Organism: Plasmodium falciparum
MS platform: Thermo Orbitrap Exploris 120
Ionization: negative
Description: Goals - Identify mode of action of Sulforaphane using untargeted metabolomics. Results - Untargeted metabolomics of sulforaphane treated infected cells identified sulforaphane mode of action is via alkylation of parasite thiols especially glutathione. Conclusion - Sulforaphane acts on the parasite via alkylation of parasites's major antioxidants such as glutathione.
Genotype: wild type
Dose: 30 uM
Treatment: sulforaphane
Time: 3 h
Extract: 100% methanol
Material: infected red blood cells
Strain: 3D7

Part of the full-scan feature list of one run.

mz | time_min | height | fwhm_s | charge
300.021 | 0.06 | 9.4e4 | 4 | -
132.868 | 0.15 | 1.8e5 | 7 | -
134.865 | 0.15 | 9.2e4 | 8 | -
114.936 | 0.16 | 3.9e5 | 10 | -
194.868 | 0.16 | 1.1e5 | 16 | -
114.936 | 0.48 | 2.8e5 | 10 | -
114.936 | 0.65 | 2.5e5 | 5 | -
114.936 | 0.82 | 2.8e5 | 8 | -
165.041 | 0.82 | 2.2e5 | 52 | -
165.041 | 1.05 | 2.1e5 | 11 | -
114.936 | 1.07 | 2.6e5 | 23 | -
165.041 | 1.16 | 2.1e5 | 6 | -
94.981 | 1.19 | 4.4e5 | 41 | -
114.936 | 1.31 | 2.7e5 | 5 | -
94.981 | 1.33 | 5.3e5 | 7 | -
114.936 | 1.43 | 2.5e5 | 21 | -
94.981 | 1.54 | 5.6e5 | 13 | -
114.936 | 1.75 | 2.2e5 | 5 | -
94.981 | 1.78 | 6.2e5 | 17 | -
114.936 | 1.86 | 2.6e5 | 19 | -
194.906 | 2.06 | 7.3e4 | 50 | -
94.981 | 2.12 | 6.8e5 | 21 | -
198.954 | 2.14 | 9.6e4 | 92 | -
83.058 | 2.23 | 3.7e5 | 3 | -
677.443 | 2.23 | 1.7e5 | 5 | 1
663.426 | 2.23 | 1.5e5 | 5 | 1
691.458 | 2.23 | 9.7e4 | 6 | -
76.970 | 2.23 | 7.4e4 | 78 | -
732.521 | 2.23 | 6.9e4 | 27 | -
85.949 | 2.24 | 5.5e5 | 4 | -
85.725 | 2.24 | 4.8e5 | 4 | -
771.566 | 2.26 | 1.5e5 | 19 | 1
399.188 | 2.26 | 8.1e4 | 9 | -
319.231 | 2.27 | 1.8e5 | 19 | -
125.900 | 2.27 | 9.9e4 | 15 | -
88.615 | 2.27 | 9.8e4 | 8 | -
871.444 | 2.27 | 8.0e4 | 5 | -
791.487 | 2.29 | 3.1e5 | 10 | 1
873.460 | 2.29 | 1.6e5 | 12 | 1
869.428 | 2.29 | 8.3e4 | 4 | -
